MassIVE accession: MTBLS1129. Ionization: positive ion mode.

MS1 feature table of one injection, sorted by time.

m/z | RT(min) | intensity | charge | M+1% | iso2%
230.138 | 9.66 | 2.1e3 | - | - | -
164.118 | 9.68 | 2.4e3 | - | - | -
405.256 | 9.70 | 7.9e3 | - | - | -
245.099 | 9.72 | 2.1e3 | - | - | -
725.561 | 9.76 | 2.1e3 | - | - | -
166.104 | 9.77 | 6.0e3 | - | - | -
152.117 | 9.77 | 2.1e3 | - | - | -
218.151 | 9.78 | 2.2e3 | - | - | -
236.070 | 9.79 | 3.8e3 | - | - | -
139.097 | 9.80 | 2.3e3 | - | - | -
450.297 | 9.81 | 2.5e3 | - | - | -
190.105 | 9.82 | 2.1e3 | - | - | -
532.380 | 9.83 | 5.5e3 | - | - | -
236.073 | 9.85 | 4.0e3 | 1 | 17 | -
229.139 | 9.86 | 7.2e3 | - | - | -
832.580 | 9.86 | 3.2e3 | - | - | -
236.070 | 9.87 | 4.1e3 | - | - | -
247.167 | 9.88 | 2.3e3 | - | - | -
416.362 | 9.90 | 2.3e3 | - | - | -
738.546 | 9.91 | 4.8e3 | 1 | 37 | 19
581.369 | 9.91 | 4.3e3 | - | - | -
245.099 | 9.92 | 2.4e3 | - | - | -
230.141 | 9.93 | 2.4e3 | - | - | -
236.073 | 9.94 | 4.4e3 | - | - | -
218.151 | 9.95 | 2.4e3 | - | - | -
190.106 | 9.96 | 2.2e3 | - | - | -
236.070 | 9.98 | 3.8e3 | - | - | -
165.115 | 9.98 | 2.8e3 | - | - | -
806.559 | 9.98 | 2.3e3 | - | - | -
166.104 | 9.99 | 5.5e3 | - | - | -
280.098 | 10.00 | 8.2e3 | - | - | -
393.215 | 10.00 | 7.5e3 | - | - | -
316.932 | 10.00 | 6.1e3 | - | - | -
167.993 | 10.00 | 5.8e3 | - | - | -
141.000 | 10.00 | 5.7e3 | - | - | -
100.111 | 10.00 | 4.9e3 | - | - | -
382.318 | 10.00 | 3.7e3 | - | - | -
225.199 | 10.00 | 2.9e3 | - | - | -
166.985 | 10.00 | 2.2e3 | - | - | -
217.104 | 10.01 | 9.7e3 | - | - | -
109.076 | 10.01 | 5.1e3 | - | - | -
359.241 | 10.01 | 5.0e3 | - | - | -
189.113 | 10.01 | 3.3e3 | - | - | -
164.118 | 10.01 | 2.6e3 | - | - | -
533.388 | 10.01 | 2.2e3 | - | - | -
229.142 | 10.01 | 7.7e3 | - | - | -
832.579 | 10.01 | 3.4e3 | 1 | 50 | -
703.578 | 10.01 | 2.2e3 | - | - | -
166.107 | 10.03 | 5.8e3 | - | - | -
577.412 | 10.03 | 2.1e3 | - | - | -
123.091 | 10.04 | 1.2e4 | - | - | -
218.151 | 10.05 | 2.8e3 | - | - | -
166.104 | 10.05 | 5.9e3 | - | - | -
139.096 | 10.05 | 2.2e3 | - | - | -
301.076 | 10.07 | 2.0e3 | - | - | -
664.463 | 10.07 | 2.1e3 | - | - | -
810.596 | 10.08 | 5.3e3 | 1 | 45 | 19
806.565 | 10.08 | 2.4e3 | - | - | -
152.118 | 10.08 | 2.3e3 | - | - | -
338.343 | 10.08 | 2.2e3 | - | - | -
248.055 | 10.08 | 3.5e3 | - | - | -
444.329 | 10.09 | 3.2e3 | - | - | -
190.106 | 10.09 | 2.2e3 | - | - | -
236.070 | 10.09 | 4.2e3 | - | - | -
166.108 | 10.10 | 5.5e3 | - | - | -
245.099 | 10.10 | 2.3e3 | - | - | -
538.343 | 10.11 | 2.2e3 | - | - | -
406.263 | 10.12 | 3.1e3 | 1 | 21 | -
230.144 | 10.12 | 2.2e3 | - | - | -
236.073 | 10.12 | 4.5e3 | 1 | 17 | -
137.107 | 10.12 | 3.5e3 | - | - | -
488.358 | 10.15 | 4.8e3 | - | - | -
558.483 | 10.15 | 1.0e4 | 1 | 34 | 9
518.491 | 10.15 | 6.7e3 | 1 | 40 | 10
760.586 | 10.16 | 5.7e3 | - | - | -
492.473 | 10.16 | 4.4e3 | - | - | -
787.606 | 10.16 | 2.5e3 | - | - | -
357.137 | 10.17 | 3.3e3 | - | - | -
247.167 | 10.18 | 2.8e3 | 1 | 20 | -
124.201 | 10.20 | 2.5e3 | - | - | -
229.142 | 10.21 | 7.2e3 | - | - | -
430.379 | 10.21 | 6.2e3 | 1 | 27 | -
429.372 | 10.21 | 8.6e3 | - | - | -
783.567 | 10.21 | 3.5e3 | - | - | -
532.385 | 10.23 | 6.8e3 | - | - | -
152.118 | 10.23 | 2.3e3 | - | - | -
229.139 | 10.23 | 7.5e3 | - | - | -
236.070 | 10.24 | 4.5e3 | - | - | -
230.141 | 10.25 | 2.5e3 | - | - | -
189.110 | 10.37 | 2.2e3 | - | - | -
236.073 | 10.37 | 4.6e3 | - | - | -
218.151 | 10.37 | 2.3e3 | - | - | -
230.141 | 10.37 | 2.1e3 | - | - | -
247.163 | 10.38 | 2.5e3 | - | - | -
139.097 | 10.39 | 2.1e3 | - | - | -
164.116 | 10.40 | 2.4e3 | - | - | -
217.104 | 10.40 | 9.5e3 | - | - | -
236.070 | 10.41 | 5.1e3 | - | - | -
247.167 | 10.41 | 2.8e3 | - | - | -
245.099 | 10.41 | 2.2e3 | - | - | -
215.092 | 10.41 | 2.0e3 | - | - | -
217.107 | 10.43 | 8.8e3 | - | - | -
229.139 | 10.43 | 6.5e3 | - | - | -
235.043 | 10.43 | 2.6e3 | - | - | -
218.151 | 10.44 | 2.4e3 | - | - | -
139.095 | 10.44 | 2.2e3 | - | - | -
444.329 | 10.44 | 2.8e3 | - | - | -
164.120 | 10.44 | 2.4e3 | - | - | -
190.107 | 10.44 | 2.1e3 | - | - | -
147.931 | 10.48 | 9.8e3 | - | - | -
220.023 | 10.48 | 5.2e3 | - | - | -
164.117 | 10.49 | 2.4e3 | - | - | -
312.152 | 10.49 | 2.3e3 | - | - | -
370.353 | 10.50 | 1.3e4 | 1 | 5 | -
141.000 | 10.50 | 7.4e3 | - | - | -
393.214 | 10.50 | 6.9e3 | - | - | -
316.934 | 10.50 | 6.1e3 | - | - | -
426.206 | 10.50 | 3.9e3 | - | - | -
122.097 | 10.50 | 3.2e3 | - | - | -
274.273 | 10.51 | 2.6e3 | - | - | -
111.091 | 10.51 | 1.0e4 | 1 | 10 | -
138.103 | 10.51 | 6.7e3 | - | - | -
217.107 | 10.51 | 5.2e3 | - | - | -
150.102 | 10.51 | 5.0e3 | - | - | -
370.357 | 10.51 | 3.7e3 | 1 | 17 | -
124.201 | 10.53 | 5.0e3 | - | - | -
794.575 | 10.53 | 3.0e3 | - | - | -
97.076 | 10.53 | 5.7e3 | - | - | -
834.589 | 10.55 | 4.5e3 | - | - | -
217.104 | 10.55 | 6.6e3 | - | - | -
126.067 | 10.55 | 2.1e3 | - | - | -
444.334 | 10.56 | 2.3e3 | - | - | -
529.277 | 10.56 | 3.4e3 | 1 | 26 | -
534.484 | 10.56 | 2.5e3 | 1 | 33 | -
437.194 | 10.57 | 6.5e3 | 1 | 25 | -
588.531 | 10.57 | 2.2e3 | - | - | -
326.875 | 10.58 | 6.4e3 | - | - | -
573.300 | 10.58 | 5.7e3 | 1 | 28 | -
425.215 | 10.58 | 4.7e3 | 1 | 25 | -
338.339 | 10.58 | 3.6e3 | 1 | 25 | -
139.097 | 10.58 | 2.0e3 | - | - | -
121.966 | 10.58 | 1.3e4 | - | - | -
359.239 | 10.58 | 1.3e4 | - | - | -
149.931 | 10.58 | 1.1e4 | - | - | -
166.107 | 10.58 | 1.1e4 | - | - | -
713.445 | 10.58 | 9.9e3 | 1 | 25 | -
185.115 | 10.58 | 7.3e3 | - | - | -
617.330 | 10.58 | 7.2e3 | 1 | 28 | -
301.075 | 10.58 | 6.3e3 | - | - | -
218.151 | 10.58 | 6.0e3 | - | - | -
254.141 | 10.58 | 5.8e3 | - | - | -
441.296 | 10.58 | 4.6e3 | - | - | -
471.367 | 10.58 | 2.9e3 | - | - | -
243.941 | 10.58 | 2.9e3 | - | - | -
877.721 | 10.58 | 2.8e3 | - | - | -
605.440 | 10.58 | 2.7e3 | - | - | -
517.385 | 10.58 | 2.2e3 | - | - | -
148.087 | 10.59 | 9.7e3 | - | - | -
532.384 | 10.59 | 7.6e3 | - | - | -
189.113 | 10.59 | 6.5e3 | - | - | -
661.358 | 10.59 | 6.3e3 | 1 | 29 | -
204.123 | 10.59 | 4.2e3 | - | - | -
162.102 | 10.59 | 3.8e3 | - | - | -
705.381 | 10.59 | 3.7e3 | - | - | -
177.113 | 10.59 | 3.7e3 | - | - | -
872.537 | 10.59 | 9.2e3 | - | - | -
880.584 | 10.59 | 5.2e3 | - | - | -
213.114 | 10.59 | 4.8e3 | - | - | -
749.513 | 10.60 | 1.2e4 | - | - | -
721.478 | 10.60 | 1.2e4 | - | - | -
344.301 | 10.60 | 8.8e3 | - | - | -
309.089 | 10.60 | 7.8e3 | - | - | -
829.534 | 10.60 | 5.6e3 | - | - | -
780.061 | 10.60 | 1.2e4 | - | - | -
738.526 | 10.60 | 9.4e3 | - | - | -
856.572 | 10.60 | 9.0e3 | - | - | -
802.510 | 10.60 | 8.0e3 | - | - | -
805.075 | 10.60 | 7.9e3 | - | - | -
868.531 | 10.60 | 7.6e3 | - | - | -
784.063 | 10.60 | 6.8e3 | - | - | -
784.868 | 10.60 | 6.4e3 | - | - | -
223.987 | 10.60 | 6.1e3 | - | - | -
386.760 | 10.61 | 1.4e4 | - | - | -
477.756 | 10.61 | 1.3e4 | - | - | -
361.272 | 10.61 | 1.2e4 | - | - | -
143.982 | 10.61 | 1.2e4 | - | - | -
257.939 | 10.61 | 1.2e4 | - | - | -
370.747 | 10.61 | 1.2e4 | - | - | -
416.781 | 10.61 | 1.1e4 | 2 | 70 | -
331.844 | 10.61 | 1.1e4 | - | - | -
385.278 | 10.61 | 1.1e4 | - | - | -
464.241 | 10.61 | 1.1e4 | - | - | -
729.581 | 10.61 | 1.1e4 | - | - | -
336.218 | 10.61 | 1.1e4 | - | - | -
763.050 | 10.61 | 1.1e4 | - | - | -
377.745 | 10.61 | 9.7e3 | - | - | -
476.751 | 10.61 | 9.3e3 | - | - | -
339.220 | 10.61 | 9.3e3 | - | - | -
422.729 | 10.61 | 9.1e3 | - | - | -
797.622 | 10.61 | 9.1e3 | - | - | -
806.084 | 10.61 | 9.1e3 | 1 | 65 | -
395.755 | 10.61 | 8.7e3 | - | - | -
346.259 | 10.61 | 8.7e3 | - | - | -
410.763 | 10.61 | 8.4e3 | 2 | 60 | -
490.810 | 10.61 | 8.1e3 | - | - | -
753.537 | 10.61 | 7.9e3 | - | - | -
822.639 | 10.61 | 7.8e3 | - | - | -
785.068 | 10.61 | 7.7e3 | - | - | -
771.048 | 10.61 | 7.6e3 | - | - | -
456.755 | 10.61 | 7.4e3 | - | - | -
401.760 | 10.61 | 7.3e3 | - | - | -
423.772 | 10.61 | 7.1e3 | - | - | -
216.950 | 10.61 | 6.8e3 | - | - | -
404.285 | 10.61 | 6.8e3 | - | - | -
777.060 | 10.61 | 6.7e3 | - | - | -
502.500 | 10.61 | 6.6e3 | - | - | -
360.220 | 10.61 | 6.5e3 | - | - | -
450.734 | 10.61 | 6.3e3 | - | - | -
595.485 | 10.61 | 6.0e3 | - | - | -
522.358 | 10.61 | 5.8e3 | - | - | -
544.339 | 10.61 | 5.6e3 | - | - | -
788.041 | 10.61 | 5.3e3 | - | - | -
437.789 | 10.61 | 5.1e3 | - | - | -
692.557 | 10.61 | 5.1e3 | - | - | -
859.614 | 10.61 | 4.2e3 | - | - | -
472.732 | 10.61 | 1.2e4 | 2 | 59 | -
730.582 | 10.61 | 8.8e3 | - | - | -
256.941 | 10.61 | 8.7e3 | - | - | -
373.260 | 10.61 | 8.3e3 | - | - | -
384.784 | 10.61 | 8.0e3 | - | - | -
389.258 | 10.61 | 7.3e3 | - | - | -
393.743 | 10.61 | 7.2e3 | - | - | -
360.849 | 10.61 | 6.7e3 | - | - | -
758.037 | 10.61 | 6.6e3 | - | - | -
464.348 | 10.61 | 6.4e3 | - | - | -
429.731 | 10.61 | 5.8e3 | - | - | -
599.499 | 10.61 | 5.0e3 | - | - | -
860.612 | 10.61 | 4.8e3 | - | - | -
520.339 | 10.61 | 4.6e3 | - | - | -
434.310 | 10.61 | 4.3e3 | - | - | -
406.748 | 10.62 | 1.3e4 | 2 | 59 | -
248.900 | 10.62 | 1.2e4 | - | - | -
370.246 | 10.62 | 1.1e4 | - | - | -
299.890 | 10.62 | 1.0e4 | - | - | -
420.764 | 10.62 | 1.0e4 | - | - | -
605.552 | 10.62 | 9.0e3 | 1 | 35 | -
471.722 | 10.62 | 8.1e3 | - | - | -
731.598 | 10.62 | 6.7e3 | - | - | -
503.329 | 10.62 | 4.8e3 | - | - | -
363.785 | 10.62 | 3.9e3 | - | - | -
359.167 | 10.62 | 3.8e3 | - | - | -
300.892 | 10.62 | 3.6e3 | - | - | -
493.235 | 10.62 | 3.3e3 | - | - | -
335.163 | 10.62 | 1.1e4 | - | - | -
408.786 | 10.62 | 6.1e3 | - | - | -
463.259 | 10.62 | 5.2e3 | - | - | -
369.745 | 10.62 | 4.8e3 | - | - | -
138.994 | 10.63 | 1.3e4 | - | - | -
953.419 | 10.63 | 1.3e4 | - | - | -
126.957 | 10.63 | 1.1e4 | - | - | -
167.985 | 10.63 | 9.2e3 | - | - | -
129.953 | 10.63 | 7.7e3 | - | - | -
388.254 | 10.63 | 3.8e3 | - | - | -
490.222 | 10.63 | 3.6e3 | - | - | -
466.215 | 10.63 | 3.4e3 | 2 | 82 | -
945.399 | 10.63 | 1.0e4 | - | - | -
261.891 | 10.63 | 8.9e3 | - | - | -
259.892 | 10.63 | 8.3e3 | - | - | -
127.967 | 10.63 | 7.8e3 | - | - | -
108.962 | 10.63 | 6.8e3 | - | - | -
197.915 | 10.63 | 6.4e3 | - | - | -
951.415 | 10.63 | 5.5e3 | - | - | -
243.922 | 10.63 | 5.3e3 | - | - | -
213.888 | 10.63 | 4.9e3 | - | - | -
189.114 | 10.63 | 4.5e3 | - | - | -
970.424 | 10.63 | 3.9e3 | - | - | -
359.818 | 10.63 | 3.1e3 | - | - | -
229.939 | 10.63 | 2.4e3 | - | - | -
133.927 | 10.64 | 1.2e4 | - | - | -
91.505 | 10.64 | 9.9e3 | - | - | -
163.098 | 10.64 | 7.9e3 | - | - | -
303.882 | 10.64 | 7.8e3 | - | - | -
254.915 | 10.64 | 7.5e3 | - | - | -
238.943 | 10.64 | 7.1e3 | - | - | -
231.904 | 10.64 | 6.9e3 | - | - | -
148.087 | 10.64 | 6.3e3 | - | - | -
277.856 | 10.64 | 6.1e3 | - | - | -
231.138 | 10.64 | 5.9e3 | - | - | -
176.952 | 10.64 | 5.8e3 | - | - | -
117.959 | 10.64 | 5.6e3 | - | - | -
149.082 | 10.64 | 5.5e3 | - | - | -
237.862 | 10.64 | 5.5e3 | - | - | -
266.935 | 10.64 | 4.5e3 | - | - | -
296.860 | 10.64 | 4.0e3 | - | - | -
127.457 | 10.64 | 3.6e3 | - | - | -
69.995 | 10.64 | 3.5e3 | - | - | -
209.939 | 10.64 | 3.3e3 | - | - | -
227.945 | 10.64 | 2.8e3 | - | - | -
211.953 | 10.64 | 2.1e3 | - | - | -
184.003 | 10.64 | 1.4e4 | - | - | -
278.894 | 10.64 | 9.7e3 | - | - | -
99.513 | 10.64 | 8.4e3 | - | - | -
165.112 | 10.64 | 7.9e3 | - | - | -
156.986 | 10.64 | 6.8e3 | - | - | -
294.865 | 10.64 | 4.4e3 | - | - | -
201.974 | 10.64 | 4.2e3 | - | - | -
252.975 | 10.64 | 3.2e3 | - | - | -
305.904 | 10.64 | 3.2e3 | - | - | -
72.938 | 10.64 | 2.9e3 | - | - | -
204.891 | 10.64 | 2.6e3 | - | - | -
195.994 | 10.64 | 2.5e3 | - | - | -
126.969 | 10.65 | 1.3e4 | - | - | -
125.082 | 10.65 | 1.0e4 | - | - | -
256.951 | 10.65 | 3.9e3 | - | - | -
100.510 | 10.65 | 3.8e3 | - | - | -
245.914 | 10.65 | 3.7e3 | - | - | -
248.171 | 10.65 | 2.8e3 | - | - | -
88.509 | 10.65 | 2.6e3 | - | - | -
68.994 | 10.66 | 1.2e4 | - | - | -
118.066 | 10.66 | 1.1e4 | - | - | -
98.513 | 10.66 | 9.6e3 | - | - | -
186.955 | 10.66 | 7.6e3 | - | - | -
136.463 | 10.66 | 4.9e3 | - | - | -
90.009 | 10.66 | 4.3e3 | - | - | -
282.907 | 10.66 | 3.6e3 | - | - | -
88.511 | 10.66 | 2.5e3 | - | - | -
229.139 | 10.66 | 2.3e3 | - | - | -
234.999 | 10.66 | 2.2e3 | - | - | -
154.004 | 10.66 | 4.4e3 | - | - | -
184.986 | 10.66 | 3.8e3 | - | - | -
298.866 | 10.66 | 2.2e3 | - | - | -
276.895 | 10.67 | 1.2e4 | - | - | -
132.964 | 10.67 | 2.2e3 | - | - | -
188.918 | 10.67 | 2.1e3 | - | - | -
61.008 | 10.68 | 7.7e3 | - | - | -
176.971 | 10.68 | 6.4e3 | - | - | -
189.961 | 10.68 | 4.1e3 | - | - | -
167.549 | 10.68 | 4.0e3 | - | - | -
280.887 | 10.68 | 3.6e3 | - | - | -
149.957 | 10.69 | 6.3e3 | - | - | -
262.919 | 10.69 | 3.4e3 | - | - | -
240.965 | 10.69 | 2.7e3 | - | - | -
304.895 | 10.69 | 2.3e3 | - | - | -
392.815 | 10.69 | 1.1e4 | - | - | -
82.014 | 10.69 | 5.7e3 | - | - | -
273.951 | 10.70 | 6.2e3 | - | - | -
237.907 | 10.70 | 5.6e3 | - | - | -
349.856 | 10.70 | 2.4e3 | - | - | -
433.806 | 10.70 | 2.0e3 | - | - | -
244.946 | 10.70 | 5.4e3 | - | - | -
344.875 | 10.70 | 3.7e3 | - | - | -
215.927 | 10.70 | 3.6e3 | - | - | -
233.965 | 10.70 | 2.3e3 | - | - | -
388.841 | 10.70 | 2.1e3 | - | - | -
297.875 | 10.71 | 8.1e3 | 1 | 24 | -
325.870 | 10.71 | 3.7e3 | - | - | -
372.873 | 10.71 | 3.2e3 | - | - | -
410.824 | 10.71 | 2.0e3 | - | - | -
236.939 | 10.71 | 9.4e3 | - | - | -
256.951 | 10.71 | 3.7e3 | - | - | -
315.879 | 10.71 | 3.1e3 | - | - | -
209.944 | 10.71 | 3.0e3 | - | - | -
278.027 | 10.71 | 2.7e3 | - | - | -
211.956 | 10.71 | 2.4e3 | - | - | -
131.970 | 10.72 | 7.9e3 | - | - | -
272.936 | 10.72 | 6.8e3 | - | - | -
165.046 | 10.72 | 4.3e3 | - | - | -
176.554 | 10.72 | 3.8e3 | - | - | -
89.940 | 10.72 | 3.7e3 | - | - | -
73.532 | 10.72 | 3.7e3 | - | - | -
56.966 | 10.72 | 3.7e3 | - | - | -
255.010 | 10.72 | 2.4e3 | - | - | -
273.955 | 10.72 | 6.3e3 | - | - | -
338.901 | 10.72 | 2.7e3 | - | - | -
229.142 | 10.72 | 2.3e3 | - | - | -
203.916 | 10.72 | 2.0e3 | - | - | -
156.041 | 10.73 | 6.0e3 | 2 | 16 | -
226.955 | 10.73 | 3.2e3 | - | - | -
191.940 | 10.73 | 5.3e3 | - | - | -
372.867 | 10.73 | 3.2e3 | - | - | -
148.976 | 10.74 | 5.7e3 | - | - | -
273.951 | 10.75 | 5.6e3 | - | - | -
168.023 | 10.76 | 3.7e3 | - | - | -
195.964 | 10.77 | 3.0e3 | - | - | -
102.013 | 10.77 | 3.3e3 | - | - | -
255.010 | 10.77 | 2.1e3 | - | - | -
322.871 | 10.78 | 2.5e3 | - | - | -
169.046 | 10.78 | 2.3e3 | - | - | -
302.926 | 10.79 | 6.2e3 | - | - | -
199.188 | 10.79 | 4.0e3 | - | - | -
279.913 | 10.79 | 2.7e3 | - | - | -
239.969 | 10.79 | 5.9e3 | - | - | -
279.092 | 10.79 | 5.9e3 | - | - | -
363.896 | 10.79 | 3.0e3 | - | - | -
186.955 | 10.81 | 3.1e3 | - | - | -
158.483 | 10.82 | 2.3e3 | - | - | -
218.974 | 10.83 | 1.1e4 | - | - | -
241.887 | 10.83 | 2.9e3 | - | - | -
266.882 | 10.84 | 2.3e3 | - | - | -
234.946 | 10.85 | 4.6e3 | - | - | -
